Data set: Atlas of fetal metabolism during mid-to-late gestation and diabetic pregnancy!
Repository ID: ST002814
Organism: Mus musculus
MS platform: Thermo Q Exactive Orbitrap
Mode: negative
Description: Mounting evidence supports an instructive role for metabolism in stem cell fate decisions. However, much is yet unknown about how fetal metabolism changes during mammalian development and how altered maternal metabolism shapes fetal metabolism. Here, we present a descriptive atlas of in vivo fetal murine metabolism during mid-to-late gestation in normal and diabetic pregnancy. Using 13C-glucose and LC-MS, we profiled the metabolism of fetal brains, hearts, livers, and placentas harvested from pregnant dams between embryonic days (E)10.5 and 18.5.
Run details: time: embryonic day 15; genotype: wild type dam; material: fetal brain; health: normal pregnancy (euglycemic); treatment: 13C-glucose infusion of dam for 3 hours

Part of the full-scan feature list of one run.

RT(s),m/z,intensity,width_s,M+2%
465,498.101,4.6e4,12,-
465,276.109,4.4e4,24,-
465,143.045,4.4e4,17,-
467,96.957,1.7e5,9,-
467,320.061,1.4e5,18,-
467,182.937,1.3e5,66,-
467,214.013,8.6e4,18,-
467,292.067,7.9e4,24,-
467,322.068,7.7e4,15,-
467,341.108,6.6e4,18,-
467,819.259,5.5e4,12,-
467,704.196,5.1e4,12,-
467,204.050,5.1e4,18,-
467,214.080,5.0e4,15,-
467,236.030,4.9e4,12,-
467,316.083,4.6e4,18,-
467,362.104,4.5e4,12,-
467,102.043,4.4e4,12,-
467,152.001,4.4e4,17,-
467,172.957,4.3e4,37,-
467,102.081,4.3e4,15,-
467,99.044,4.1e4,21,-
467,149.102,4.0e4,12,-
470,96.978,2.2e5,15,-
470,244.102,2.2e5,18,-
470,148.003,2.1e5,15,-
470,146.052,2.0e5,18,-
470,147.000,1.9e5,15,-
470,244.017,1.7e5,24,-
470,146.033,1.6e5,15,-
470,148.098,1.4e5,21,-
470,146.069,1.3e5,18,-
470,105.065,1.2e5,21,-
470,146.029,1.2e5,12,-
470,146.021,1.2e5,18,-
470,148.057,1.1e5,18,-
470,361.100,1.1e5,21,-
470,147.054,1.0e5,12,-
470,146.034,9.9e4,15,-
470,182.955,9.4e4,177,-
470,149.048,9.1e4,21,-
470,293.098,8.1e4,18,-
470,146.018,7.8e4,15,-
470,148.059,7.5e4,22,-
470,295.104,6.0e4,15,-
470,544.165,6.0e4,15,-
470,317.087,5.6e4,21,-
470,148.076,5.2e4,15,-
470,315.080,4.9e4,24,-
470,469.124,4.8e4,15,-
470,250.092,4.8e4,22,-
470,151.011,4.7e4,15,-
470,672.206,4.6e4,15,-
470,844.300,4.6e4,15,-
470,147.072,4.5e4,18,-
470,140.010,3.3e4,18,-
473,146.093,1.8e5,18,-
473,154.026,1.7e5,21,-
473,247.092,1.5e5,21,-
473,98.972,1.5e5,21,-
473,146.037,1.4e5,21,-
473,146.067,1.4e5,12,-
473,182.897,1.3e5,30,-
473,226.047,1.3e5,21,-
473,245.056,1.2e5,18,-
473,146.054,1.1e5,12,-
473,661.235,1.0e5,21,-
473,476.163,9.7e4,18,-
473,659.229,9.1e4,15,-
473,170.033,8.5e4,24,-
473,478.170,7.9e4,18,-
473,169.030,7.6e4,34,-
473,477.166,7.0e4,15,-
473,294.101,6.4e4,18,-
473,266.040,5.2e4,28,-
473,209.069,5.1e4,18,-
473,423.029,4.9e4,21,-
473,337.127,4.7e4,24,-
473,118.950,3.7e4,22,-
473,363.107,3.6e4,15,-
473,84.044,3.6e4,18,-
473,357.132,3.5e4,15,-
473,72.008,2.7e4,27,-
476,244.071,2.1e5,18,-
476,244.162,1.9e5,12,-
476,244.068,1.8e5,12,-
476,174.052,1.7e5,28,-
476,548.189,1.5e5,18,-
476,96.971,1.4e5,15,-
476,294.050,1.1e5,16,-
476,660.231,9.2e4,15,-
476,695.241,8.7e4,15,-
476,180.951,8.5e4,30,-
476,512.176,8.3e4,15,-
476,351.093,8.0e4,30,-
476,242.079,7.8e4,21,-
476,167.034,6.6e4,18,-
476,138.979,5.3e4,18,-
476,349.119,5.1e4,21,-
476,243.074,3.8e4,15,-
476,353.099,3.2e4,16,-
476,267.073,3.2e4,22,-
476,159.065,2.7e4,63,-
476,124.999,2.4e4,16,-
479,343.090,1.3e5,19,-
479,96.993,1.3e5,19,-
479,174.059,1.2e5,28,-
479,343.126,6.0e4,16,-
479,96.982,4.8e4,49,-
479,217.082,4.2e4,16,-
483,174.010,2.1e5,22,-
483,272.053,2.0e5,19,-
483,315.095,2.0e5,22,17
483,174.027,1.8e5,28,-
483,174.054,1.3e5,28,-
483,357.153,1.2e5,16,-
483,96.972,8.3e4,25,-
483,382.099,5.0e4,19,-
483,142.049,4.4e4,68,-
483,374.085,4.2e4,19,-
483,301.064,3.8e4,13,-
486,178.053,2.2e5,28,-
486,131.053,1.6e5,22,-
486,196.021,1.4e5,25,-
486,131.988,1.2e5,22,-
486,532.153,8.4e4,15,-
486,397.128,7.9e4,28,-
486,132.013,6.0e4,25,-
486,236.076,4.1e4,25,-
486,673.207,3.7e4,13,-
486,133.026,3.4e4,16,-
486,269.088,3.4e4,15,-
486,132.047,3.3e4,12,-
486,132.991,3.1e4,13,-
489,166.028,2.2e5,19,-
489,174.057,1.4e5,31,-
489,371.070,8.9e4,12,-
489,131.033,8.4e4,34,-
489,136.042,8.0e4,19,-
489,283.097,6.5e4,22,-
489,304.078,6.4e4,22,-
489,116.005,5.0e4,25,-
489,326.109,2.8e4,15,-
489,157.060,2.4e4,50,-
492,174.025,1.3e5,28,-
492,132.068,1.1e5,28,-
492,154.011,8.8e4,22,-
492,329.059,8.5e4,15,-
492,529.119,6.1e4,15,-
492,385.127,3.1e4,12,-
492,116.045,3.0e4,15,-
492,95.004,2.9e4,97,-
492,296.081,2.5e4,15,-
495,273.037,2.2e5,37,-
495,354.071,1.3e5,19,-
495,305.046,1.0e5,15,-
495,307.053,9.9e4,15,-
495,182.954,9.1e4,28,-
495,306.050,8.7e4,15,-
495,662.146,5.4e4,12,-
495,159.028,5.0e4,19,-
495,368.035,4.7e4,12,-
495,401.014,3.9e4,12,-
495,670.164,3.8e4,12,-
495,268.085,3.7e4,15,-
495,357.081,3.4e4,12,-
495,318.058,2.8e4,12,-
498,162.039,9.8e4,34,-
498,558.062,9.1e4,19,-
498,549.099,8.7e4,19,-
498,274.104,7.5e4,19,-
498,659.112,7.2e4,12,-
498,478.089,6.5e4,16,-
498,162.022,5.7e4,22,-
498,191.046,4.9e4,22,-
498,260.023,3.9e4,22,-
498,304.060,3.2e4,22,-
498,208.045,2.9e4,25,-
498,296.020,2.7e4,12,-
498,247.048,2.4e4,12,-
501,346.029,1.9e5,16,-
501,119.024,1.2e5,10,-
501,192.987,1.1e5,16,-
501,427.052,1.1e5,16,-
501,409.042,9.4e4,19,-
501,248.983,9.1e4,19,-
501,367.051,6.4e4,31,-
501,498.075,5.9e4,16,-
501,206.012,4.6e4,19,-
501,385.061,4.5e4,19,-
501,194.011,4.3e4,19,-
501,355.051,4.3e4,25,-
501,402.985,3.7e4,13,-
501,225.026,3.1e4,19,-
501,129.057,3.0e4,31,-
501,182.946,2.5e4,47,-
501,131.022,2.3e4,37,-
501,123.901,1.8e4,41,-
501,312.007,1.8e4,13,-
501,290.033,1.8e4,12,-
